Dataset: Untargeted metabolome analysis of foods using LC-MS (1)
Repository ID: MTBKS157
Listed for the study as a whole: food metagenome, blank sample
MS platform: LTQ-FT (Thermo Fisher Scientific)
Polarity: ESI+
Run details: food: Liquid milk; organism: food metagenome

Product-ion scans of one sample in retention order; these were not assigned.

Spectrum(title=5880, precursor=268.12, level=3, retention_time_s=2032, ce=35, mz_array=[212.120, 252.229], intensity_array=[100, 8])

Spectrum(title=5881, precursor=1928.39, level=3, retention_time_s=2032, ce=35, mz_array=[780.527, 952.537, 1445.707, 1814.965, 1822.016, 1825.334, 1835.248, 1840.030, 1848.325, 1874.652, 1877.625, 1882.382, 1888.071, 1888.995, 1893.272, 1894.027, 1899.751, 1906.334, 1908.378, 1909.289, 1912.085, 1915.442, 1916.949, 1918.330, 1919.935, 1921.962, 1924.699, 1928.411], intensity_array=[9, 17, 5, 19, 5, 13, 4, 13, 7, 6, 55, 5, 86, 100, 9, 98, 22, 5, 12, 11, 10, 5, 6, 13, 16, 49, 37, 18])

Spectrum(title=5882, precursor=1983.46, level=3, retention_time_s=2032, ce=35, mz_array=[1745.305, 1862.484, 1888.434, 1893.464, 1901.109, 1901.862, 1909.993, 1914.606, 1916.148, 1918.075, 1920.328, 1926.545, 1940.038, 1943.151, 1944.548, 1947.807, 1951.318, 1953.970, 1956.546, 1957.396, 1959.286, 1960.164, 1964.226, 1965.606, 1968.122, 1971.395, 1977.486, 1978.632], intensity_array=[15, 94, 8, 7, 9, 14, 18, 9, 9, 8, 17, 14, 13, 10, 26, 10, 8, 20, 13, 27, 21, 8, 94, 100, 74, 86, 21, 57])

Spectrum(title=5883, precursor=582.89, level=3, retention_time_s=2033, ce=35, mz_array=[219.983, 342.394, 355.402, 400.848, 426.693, 439.487, 498.071, 513.162, 519.686, 520.894, 526.517, 539.802, 544.107, 550.102, 563.925, 568.257, 573.953, 577.282], intensity_array=[26, 7, 4, 8, 5, 10, 9, 15, 10, 32, 13, 55, 21, 54, 14, 32, 100, 60])

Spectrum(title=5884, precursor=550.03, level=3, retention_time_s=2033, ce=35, mz_array=[236.354, 252.185, 295.246, 355.105, 373.722, 387.914, 437.614, 455.356, 459.278, 464.136, 483.707, 487.453, 493.220, 501.391, 506.873, 511.947, 538.591, 540.426, 541.201], intensity_array=[6, 6, 37, 5, 35, 12, 8, 41, 18, 36, 37, 35, 95, 27, 23, 82, 100, 32, 11])

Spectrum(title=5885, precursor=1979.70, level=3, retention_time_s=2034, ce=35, mz_array=[1843.315, 1858.152, 1904.751, 1910.376, 1912.603, 1921.937, 1928.193, 1932.231, 1937.324, 1942.452, 1949.419, 1953.385, 1957.593, 1958.451, 1964.761, 1966.906, 1967.818, 1969.310, 1973.811, 1975.438], intensity_array=[3, 8, 3, 3, 11, 10, 26, 11, 4, 4, 10, 18, 12, 12, 11, 8, 10, 100, 44, 77])

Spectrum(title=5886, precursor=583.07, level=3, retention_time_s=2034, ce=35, mz_array=[365.365, 383.184, 436.396, 441.430, 454.449, 456.812, 461.934, 469.852, 483.558, 491.497, 501.851, 519.575, 520.821, 525.863, 540.176, 549.971, 568.003, 571.045, 571.683, 574.169], intensity_array=[40, 9, 7, 11, 10, 10, 23, 23, 68, 16, 68, 17, 22, 43, 15, 100, 70, 57, 61, 21])

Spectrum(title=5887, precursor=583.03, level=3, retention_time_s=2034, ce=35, mz_array=[472.067, 519.586, 541.495, 546.520, 563.095, 565.022, 566.967, 571.519, 573.910], intensity_array=[11, 33, 100, 5, 26, 8, 8, 48, 17])

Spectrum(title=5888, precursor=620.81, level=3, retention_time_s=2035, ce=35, mz_array=[173.075, 437.365, 487.010, 544.858, 582.656, 586.310, 587.648], intensity_array=[44, 18, 26, 50, 93, 100, 75])

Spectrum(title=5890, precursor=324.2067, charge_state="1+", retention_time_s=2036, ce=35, mz_array=[212.217, 268.128, 306.156], intensity_array=[2, 100, 3])

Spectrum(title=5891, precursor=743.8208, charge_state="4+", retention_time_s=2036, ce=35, mz_array=[690.582, 691.218, 695.087, 710.787, 715.379, 719.703, 720.453, 910.480, 916.365, 948.747, 949.619, 952.754, 1757.856, 1823.086, 1932.958, 1939.031, 1948.541, 1953.891, 1960.060, 1962.853, 1965.760, 1976.528, 1980.170, 1980.795, 1988.675, 1994.516, 1995.811, 1996.504], intensity_array=[19, 10, 21, 10, 63, 100, 9, 6, 6, 10, 7, 6, 7, 8, 22, 12, 26, 10, 8, 8, 51, 6, 7, 8, 12, 8, 8, 15])

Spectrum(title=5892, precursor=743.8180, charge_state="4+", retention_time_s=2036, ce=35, mz_array=[686.197, 690.624, 695.217, 695.931, 711.209, 715.288, 719.802, 720.693, 724.625, 727.533, 856.074, 910.210, 911.230, 916.289, 943.485, 949.140, 1000.684, 1881.444, 1943.782, 1945.345, 1954.222, 1962.137, 1968.772, 1977.577, 1987.531, 1994.071, 1995.327, 1998.108], intensity_array=[6, 25, 20, 5, 10, 51, 100, 9, 5, 9, 9, 6, 6, 11, 7, 5, 9, 16, 9, 18, 10, 19, 45, 40, 7, 5, 9, 7])

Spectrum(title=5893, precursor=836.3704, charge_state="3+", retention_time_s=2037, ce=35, mz_array=[754.884, 755.673, 791.936, 798.051, 804.107, 812.012, 818.990, 820.883, 824.677, 868.515, 877.653, 1181.080, 1878.928, 1929.205, 1943.195, 1952.159, 1959.507, 1960.978, 1965.826, 1966.515, 1970.455, 1973.333, 1986.988, 1990.835, 1992.233, 1994.322, 1996.613, 1998.630], intensity_array=[10, 14, 9, 74, 44, 15, 14, 13, 11, 16, 11, 16, 23, 11, 14, 32, 30, 11, 9, 20, 56, 15, 71, 100, 10, 38, 27, 30])

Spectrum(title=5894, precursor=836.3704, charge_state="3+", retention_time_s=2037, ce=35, mz_array=[755.237, 762.542, 763.965, 792.253, 797.864, 803.976, 819.049, 820.425, 868.453, 877.108, 1068.594, 1869.017, 1877.540, 1893.787, 1920.613, 1941.502, 1948.510, 1949.143, 1959.349, 1961.794, 1975.950, 1977.969, 1982.354, 1988.172, 1993.822, 1995.930, 1997.264, 1999.865], intensity_array=[67, 15, 15, 29, 100, 44, 20, 24, 37, 28, 19, 15, 13, 44, 27, 53, 45, 16, 16, 49, 15, 16, 27, 19, 18, 32, 54, 19])

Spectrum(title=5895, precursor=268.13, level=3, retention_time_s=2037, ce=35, mz_array=[212.046, 252.162], intensity_array=[100, 6])

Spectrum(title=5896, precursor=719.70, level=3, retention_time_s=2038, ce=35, mz_array=[222.944, 393.346, 420.791, 456.298, 459.468, 518.315, 528.066, 590.527, 598.603, 606.623, 618.707, 671.804, 679.997, 686.401, 690.731, 691.706, 695.276, 699.609], intensity_array=[3, 3, 13, 6, 11, 2, 13, 6, 8, 3, 3, 8, 5, 39, 100, 17, 91, 5])

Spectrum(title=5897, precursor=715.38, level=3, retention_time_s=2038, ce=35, mz_array=[329.310, 362.621, 371.690, 420.866, 437.268, 563.025, 617.852, 673.918, 675.673, 683.662, 684.387, 686.573, 690.926, 706.392], intensity_array=[5, 12, 4, 19, 4, 14, 16, 13, 24, 6, 3, 100, 42, 19])

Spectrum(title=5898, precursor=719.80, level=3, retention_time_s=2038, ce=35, mz_array=[271.745, 345.973, 371.303, 469.440, 490.648, 546.560, 569.398, 576.637, 606.901, 617.519, 656.035, 662.925, 679.372, 682.178, 684.377, 686.386, 688.183, 690.593, 691.393, 695.291, 710.457, 711.355, 712.122], intensity_array=[2, 2, 13, 9, 15, 3, 4, 5, 6, 13, 15, 14, 6, 12, 7, 10, 20, 100, 56, 41, 23, 19, 7])

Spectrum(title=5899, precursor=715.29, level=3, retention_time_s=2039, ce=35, mz_array=[399.377, 409.068, 422.003, 486.806, 498.766, 513.061, 586.415, 591.487, 675.461, 682.502, 684.832, 686.422, 687.085, 690.207, 690.930, 693.518, 697.362, 700.906, 703.999], intensity_array=[16, 3, 3, 8, 9, 33, 5, 7, 7, 6, 10, 100, 11, 81, 99, 14, 33, 31, 7])

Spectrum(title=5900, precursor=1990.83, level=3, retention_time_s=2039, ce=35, mz_array=[1805.951, 1820.753, 1875.875, 1886.934, 1901.459, 1906.466, 1909.026, 1915.761, 1919.680, 1923.344, 1924.162, 1927.236, 1940.076, 1941.975, 1948.028, 1953.788, 1956.491, 1961.171, 1964.245, 1971.004, 1971.762, 1972.584, 1973.280, 1974.428, 1983.508, 1985.130, 1987.035, 1988.486], intensity_array=[13, 3, 30, 11, 2, 3, 4, 6, 14, 3, 4, 3, 2, 4, 2, 13, 14, 2, 8, 46, 13, 3, 4, 16, 6, 13, 3, 100])

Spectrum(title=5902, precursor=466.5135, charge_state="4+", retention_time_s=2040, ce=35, mz_array=[421.352, 422.849, 425.435, 426.868, 429.901, 434.145, 446.785, 451.082, 453.576, 455.347, 458.140, 517.683, 523.462, 529.698, 545.668, 561.289, 563.445, 566.891, 569.026, 572.147, 572.825, 578.318, 579.296, 580.116, 582.294, 582.924, 646.533, 802.493], intensity_array=[6, 20, 15, 5, 11, 5, 13, 43, 24, 26, 100, 16, 10, 5, 4, 8, 19, 33, 10, 4, 87, 43, 36, 6, 12, 11, 7, 4])

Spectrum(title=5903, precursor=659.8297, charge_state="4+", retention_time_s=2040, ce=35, mz_array=[285.218, 589.157, 614.006, 752.523, 779.186, 785.089, 787.487, 818.098, 855.614, 1818.195, 1931.562, 1939.973, 1944.037, 1954.694, 1957.073, 1960.949, 1962.992, 1965.234, 1967.852, 1970.951, 1978.458, 1983.559, 1985.672, 1995.261], intensity_array=[4, 3, 3, 3, 3, 100, 2, 15, 3, 4, 21, 9, 5, 9, 3, 3, 8, 2, 10, 4, 11, 5, 5, 6])

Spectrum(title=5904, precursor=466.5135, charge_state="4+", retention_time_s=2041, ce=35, mz_array=[421.063, 422.639, 423.272, 425.339, 426.967, 451.093, 453.505, 455.455, 458.209, 512.143, 517.177, 517.778, 523.568, 529.291, 536.075, 563.239, 564.121, 566.981, 567.983, 572.742, 578.390, 579.288, 579.937, 582.475, 583.234, 584.148, 646.561, 802.876], intensity_array=[7, 20, 7, 24, 9, 47, 16, 19, 99, 7, 6, 14, 16, 6, 4, 12, 4, 34, 7, 100, 42, 33, 9, 19, 12, 5, 10, 5])

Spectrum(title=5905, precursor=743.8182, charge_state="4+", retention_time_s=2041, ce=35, mz_array=[533.916, 643.059, 690.927, 695.266, 715.427, 719.884, 733.146, 820.605, 916.421, 949.331, 1833.929, 1908.532, 1924.407, 1932.084, 1943.610, 1951.684, 1956.561, 1965.033, 1968.812, 1973.631, 1974.767, 1979.978, 1982.140, 1987.566, 1991.130, 1991.890, 1993.658, 1996.307], intensity_array=[4, 4, 12, 11, 36, 100, 4, 5, 7, 5, 5, 15, 5, 5, 14, 11, 4, 4, 6, 11, 6, 4, 4, 4, 46, 4, 27, 5])

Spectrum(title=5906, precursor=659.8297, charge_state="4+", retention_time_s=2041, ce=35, mz_array=[285.097, 631.036, 748.387, 752.588, 778.838, 784.973, 787.589, 818.001, 1837.078, 1905.055, 1905.699, 1909.204, 1914.586, 1951.195, 1967.347, 1970.585, 1981.912, 1987.291, 1989.196, 1994.020, 1995.037, 1997.200, 1999.599], intensity_array=[3, 2, 2, 4, 3, 100, 2, 12, 4, 2, 3, 3, 10, 4, 4, 6, 4, 4, 4, 23, 3, 3, 6])

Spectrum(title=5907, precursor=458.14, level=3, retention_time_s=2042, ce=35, mz_array=[261.922, 263.790, 271.122, 278.285, 313.347, 343.151, 358.174, 384.559, 398.601, 407.381, 413.942, 417.179, 421.273, 425.186, 442.201, 444.812, 446.844, 449.345], intensity_array=[4, 6, 7, 14, 5, 12, 3, 18, 15, 16, 22, 2, 73, 9, 31, 18, 100, 98])

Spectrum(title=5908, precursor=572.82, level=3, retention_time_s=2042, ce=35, mz_array=[387.556, 434.202, 437.628, 442.867, 443.906, 447.888, 452.008, 453.439, 454.128, 462.942, 463.682, 495.997, 496.973, 507.441, 516.939, 519.000, 528.525, 534.577, 536.122, 545.777, 552.069, 555.204, 557.474, 560.808, 561.522, 563.294, 564.383, 566.376], intensity_array=[4, 6, 3, 3, 6, 7, 10, 9, 8, 3, 7, 10, 4, 8, 5, 5, 7, 6, 5, 5, 10, 27, 3, 100, 22, 16, 17, 10])

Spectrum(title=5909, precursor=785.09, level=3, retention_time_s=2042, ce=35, mz_array=[252.079, 402.537, 566.911, 643.374, 676.300, 682.244, 682.889, 702.728, 708.952, 715.025, 723.013, 726.541, 740.506, 746.431, 747.331, 752.492, 755.438, 758.441, 770.693], intensity_array=[2, 8, 2, 2, 13, 11, 8, 3, 3, 33, 3, 5, 6, 63, 6, 100, 2, 3, 3])

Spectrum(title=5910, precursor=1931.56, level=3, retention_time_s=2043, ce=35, mz_array=[1768.862, 1780.783, 1781.522, 1805.138, 1805.886, 1816.341, 1817.408, 1819.522, 1839.469, 1844.046, 1871.298, 1872.246, 1873.086, 1874.731, 1889.825, 1893.772, 1894.950, 1903.439, 1905.013, 1910.195, 1911.911, 1914.668, 1917.223, 1918.579, 1920.092, 1924.166, 1925.616, 1927.942], intensity_array=[11, 5, 28, 58, 5, 25, 28, 9, 7, 100, 11, 14, 22, 43, 19, 18, 6, 34, 6, 54, 12, 27, 14, 9, 14, 5, 10, 17])

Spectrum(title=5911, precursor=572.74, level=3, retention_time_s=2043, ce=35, mz_array=[373.557, 378.840, 388.315, 398.411, 433.726, 434.385, 444.628, 472.522, 485.391, 508.812, 523.834, 527.133, 529.825, 534.517, 535.130, 546.047, 546.756, 549.468, 552.350, 557.664, 560.958, 563.133], intensity_array=[3, 5, 4, 3, 3, 3, 4, 6, 2, 3, 10, 7, 9, 7, 4, 8, 5, 6, 13, 7, 100, 6])

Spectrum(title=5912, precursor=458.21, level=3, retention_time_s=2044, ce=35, mz_array=[214.228, 241.465, 247.610, 254.234, 261.360, 262.111, 279.241, 328.138, 329.297, 335.884, 339.678, 358.514, 390.415, 398.449, 418.589, 425.897, 430.330, 441.493, 442.336, 443.496, 444.777, 446.713, 447.508, 449.224, 451.680], intensity_array=[13, 7, 5, 4, 7, 4, 5, 3, 27, 6, 11, 2, 8, 11, 53, 41, 8, 13, 44, 5, 31, 100, 13, 5, 17])

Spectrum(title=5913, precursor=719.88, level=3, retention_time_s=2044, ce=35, mz_array=[475.825, 678.311, 692.102, 695.235], intensity_array=[40, 100, 22, 21])

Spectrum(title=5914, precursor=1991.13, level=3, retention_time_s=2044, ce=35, mz_array=[678.122, 1879.566, 1909.057, 1913.421, 1922.171, 1922.992, 1923.803, 1924.675, 1925.324, 1934.867, 1944.388, 1945.503, 1948.344, 1951.052, 1952.778, 1958.061, 1962.041, 1965.181, 1967.249, 1969.870, 1971.341, 1973.792, 1975.374, 1978.775, 1979.798, 1982.977, 1988.348, 1989.379], intensity_array=[15, 17, 21, 44, 23, 12, 18, 25, 41, 29, 20, 55, 36, 100, 32, 59, 13, 37, 46, 19, 73, 36, 43, 62, 21, 87, 59, 19])

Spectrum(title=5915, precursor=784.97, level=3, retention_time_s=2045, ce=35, mz_array=[312.296, 430.897, 518.723, 648.628, 667.131, 676.209, 676.983, 681.513, 682.428, 701.404, 703.605, 708.848, 714.670, 715.275, 731.719, 734.507, 736.725, 737.608, 740.299, 746.461, 752.345, 753.385, 772.998, 773.640], intensity_array=[3, 2, 3, 5, 3, 15, 5, 6, 7, 2, 4, 17, 4, 15, 3, 3, 4, 3, 8, 63, 100, 4, 12, 3])

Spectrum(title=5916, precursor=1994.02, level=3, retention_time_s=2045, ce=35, mz_array=[1788.855, 1864.753, 1878.794, 1904.617, 1905.975, 1910.281, 1915.761, 1920.921, 1928.917, 1930.131, 1931.276, 1942.298, 1951.452, 1952.177, 1956.482, 1961.698, 1965.181, 1966.788, 1970.358, 1972.822, 1977.357, 1980.737, 1982.406, 1983.473, 1986.650, 1988.767, 1989.668, 1991.063], intensity_array=[9, 4, 3, 3, 3, 13, 10, 5, 10, 20, 3, 14, 4, 11, 3, 5, 15, 8, 3, 4, 100, 5, 28, 7, 83, 28, 8, 6])

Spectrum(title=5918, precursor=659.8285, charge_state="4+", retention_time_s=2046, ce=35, mz_array=[285.256, 752.454, 779.034, 785.082, 786.193, 818.138, 1855.429, 1895.185, 1907.058, 1922.155, 1944.936, 1947.746, 1949.995, 1953.597, 1954.328, 1960.722, 1976.189, 1984.607, 1986.970, 1991.203, 1992.162, 1992.896, 1996.430, 1999.740], intensity_array=[5, 3, 3, 100, 3, 12, 5, 5, 3, 4, 2, 8, 2, 4, 4, 5, 4, 4, 16, 13, 5, 2, 4, 8])

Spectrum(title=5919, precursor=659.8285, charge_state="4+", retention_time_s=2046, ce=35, mz_array=[285.174, 589.021, 752.481, 779.160, 784.961, 786.171, 817.954, 1902.645, 1918.253, 1969.645, 1978.663, 1994.955, 1995.682, 1998.261], intensity_array=[4, 4, 3, 3, 100, 3, 14, 3, 2, 15, 2, 4, 5, 2])

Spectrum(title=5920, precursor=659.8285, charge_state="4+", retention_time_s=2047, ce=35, mz_array=[285.245, 589.219, 752.316, 785.160, 818.146, 1929.669, 1954.544, 1966.636, 1981.110, 1986.860, 1990.394, 1991.940], intensity_array=[3, 3, 2, 100, 15, 4, 4, 8, 3, 2, 2, 4])

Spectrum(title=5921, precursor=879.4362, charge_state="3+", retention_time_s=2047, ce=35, mz_array=[285.254, 785.079, 817.848, 1127.918, 1176.941, 1177.792, 1856.154, 1901.073, 1921.778, 1949.813, 1953.072, 1954.130, 1957.895, 1959.954, 1966.147, 1969.444, 1971.470, 1976.536, 1977.851, 1979.828, 1986.356, 1987.704, 1992.085, 1994.869, 1996.119, 1999.383], intensity_array=[3, 17, 4, 3, 100, 14, 6, 3, 19, 3, 4, 2, 2, 4, 6, 5, 11, 6, 3, 6, 2, 5, 4, 23, 29, 3])

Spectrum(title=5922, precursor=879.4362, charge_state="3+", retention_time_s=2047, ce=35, mz_array=[285.247, 784.949, 817.990, 846.873, 1021.085, 1127.843, 1176.831, 1904.276, 1919.029, 1956.344, 1981.174, 1986.274, 1989.113, 1995.831], intensity_array=[2, 16, 7, 3, 2, 6, 100, 5, 5, 3, 15, 3, 3, 4])

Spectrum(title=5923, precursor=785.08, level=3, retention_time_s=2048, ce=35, mz_array=[312.206, 527.849, 632.900, 667.862, 670.647, 675.185, 676.755, 682.346, 691.854, 697.659, 708.921, 709.586, 715.075, 718.334, 724.268, 731.670, 734.754, 737.542, 740.578, 741.485, 746.394, 748.358, 752.477, 753.412, 761.573, 770.407, 772.950, 773.587], intensity_array=[4, 2, 4, 2, 9, 2, 2, 14, 3, 3, 24, 8, 40, 2, 2, 6, 6, 17, 22, 2, 79, 2, 100, 4, 5, 3, 12, 3])

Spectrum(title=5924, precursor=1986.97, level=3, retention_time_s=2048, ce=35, mz_array=[1818.531, 1862.160, 1865.698, 1881.755, 1892.998, 1896.911, 1905.473, 1906.959, 1915.535, 1921.304, 1923.071, 1924.863, 1928.268, 1935.166, 1943.648, 1950.489, 1952.084, 1954.325, 1955.646, 1957.277, 1963.229, 1965.964, 1966.726, 1970.654, 1974.954, 1978.519, 1979.886, 1983.424], intensity_array=[20, 8, 4, 41, 4, 5, 4, 4, 10, 5, 13, 4, 41, 9, 16, 24, 31, 100, 50, 20, 14, 10, 56, 3, 9, 38, 17, 4])

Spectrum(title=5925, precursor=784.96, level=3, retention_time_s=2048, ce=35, mz_array=[312.437, 402.506, 471.255, 496.516, 503.002, 528.780, 610.445, 633.110, 675.763, 676.463, 682.413, 693.967, 709.015, 715.026, 727.092, 737.982, 742.896, 746.317, 747.189, 752.333, 753.326, 753.945, 757.035, 764.085, 766.948, 770.120, 772.931], intensity_array=[5, 3, 2, 5, 7, 4, 3, 4, 5, 5, 12, 4, 11, 14, 2, 12, 3, 67, 4, 100, 3, 3, 2, 6, 3, 4, 14])

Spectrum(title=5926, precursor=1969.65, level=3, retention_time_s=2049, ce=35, mz_array=[1735.377, 1826.775, 1855.092, 1879.352, 1886.069, 1892.236, 1897.141, 1898.801, 1901.741, 1908.553, 1912.090, 1918.089, 1926.666, 1927.504, 1930.522, 1932.048, 1935.503, 1940.047, 1945.942, 1948.296, 1949.755, 1954.607, 1958.385, 1961.467, 1962.989, 1964.163, 1966.785, 1968.070], intensity_array=[4, 3, 4, 12, 3, 3, 5, 5, 4, 6, 100, 21, 13, 8, 11, 6, 4, 40, 15, 4, 6, 28, 37, 62, 13, 14, 4, 17])

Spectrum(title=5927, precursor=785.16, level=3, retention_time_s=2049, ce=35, mz_array=[312.177, 657.509, 676.447, 681.808, 682.565, 700.634, 708.880, 715.053, 738.014, 740.462, 746.489, 747.452, 752.447, 753.693, 773.359], intensity_array=[3, 2, 6, 9, 4, 4, 4, 15, 3, 11, 53, 3, 100, 3, 14])

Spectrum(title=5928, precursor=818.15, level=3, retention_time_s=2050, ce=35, mz_array=[310.019, 312.250, 378.304, 393.359, 411.521, 448.574, 459.149, 476.305, 478.351, 491.199, 595.085, 648.930, 659.989, 682.074, 683.704, 699.335, 734.417, 746.861, 752.366, 770.733, 773.388, 775.193, 776.038, 779.008, 784.906, 785.745, 787.656], intensity_array=[6, 6, 4, 3, 18, 6, 2, 3, 12, 3, 3, 18, 14, 9, 5, 18, 20, 11, 28, 29, 4, 13, 30, 17, 68, 100, 7])

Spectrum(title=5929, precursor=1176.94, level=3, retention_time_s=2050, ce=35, mz_array=[509.580, 587.236, 657.654, 817.233, 827.502, 939.980, 969.773, 972.646, 981.584, 990.567, 1055.287, 1063.674, 1072.731, 1093.060, 1095.559, 1103.768, 1104.406, 1105.722, 1110.127, 1112.854, 1118.395, 1119.144, 1119.849, 1127.624, 1128.283, 1156.656, 1159.083, 1160.027], intensity_array=[2, 2, 2, 3, 2, 3, 5, 4, 6, 5, 2, 8, 4, 3, 6, 3, 9, 4, 6, 4, 4, 48, 3, 100, 77, 2, 2, 2])

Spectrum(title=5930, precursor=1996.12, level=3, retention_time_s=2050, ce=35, mz_array=[1795.896, 1819.282, 1829.428, 1873.936, 1907.957, 1908.882, 1932.519, 1939.116, 1940.700, 1947.551, 1951.317, 1953.026, 1955.420, 1956.441, 1959.177, 1960.483, 1967.542, 1970.738, 1974.641, 1979.523, 1980.222, 1986.193, 1987.555, 1988.384, 1989.305, 1991.692, 1992.335, 1993.729], intensity_array=[3, 3, 2, 4, 7, 2, 2, 7, 3, 9, 4, 2, 4, 8, 3, 5, 14, 3, 12, 8, 100, 31, 13, 58, 34, 3, 14, 13])

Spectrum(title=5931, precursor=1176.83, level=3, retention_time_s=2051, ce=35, mz_array=[1020.963, 1054.457, 1063.457, 1105.532, 1109.933, 1118.902, 1127.726, 1128.476, 1145.739, 1146.956, 1154.742, 1159.151, 1161.647], intensity_array=[2, 9, 6, 6, 3, 54, 100, 2, 2, 3, 3, 2, 2])

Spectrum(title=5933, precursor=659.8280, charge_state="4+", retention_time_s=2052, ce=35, mz_array=[285.246, 464.959, 752.390, 785.053, 786.157, 818.108, 1986.589], intensity_array=[4, 2, 3, 100, 3, 18, 18])

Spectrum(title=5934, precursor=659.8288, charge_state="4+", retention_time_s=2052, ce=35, mz_array=[285.204, 613.798, 650.956, 785.154, 785.976, 787.406, 818.173, 844.543, 845.266, 1866.713, 1890.372, 1916.073, 1956.611, 1958.368, 1963.560, 1964.982, 1967.735, 1977.009, 1978.587, 1979.449, 1980.682, 1981.718, 1982.420, 1984.919, 1987.885, 1994.561, 1996.382, 1997.108], intensity_array=[3, 2, 2, 100, 11, 2, 11, 4, 3, 10, 2, 2, 9, 6, 6, 4, 11, 8, 3, 2, 6, 5, 4, 3, 5, 16, 4, 8])
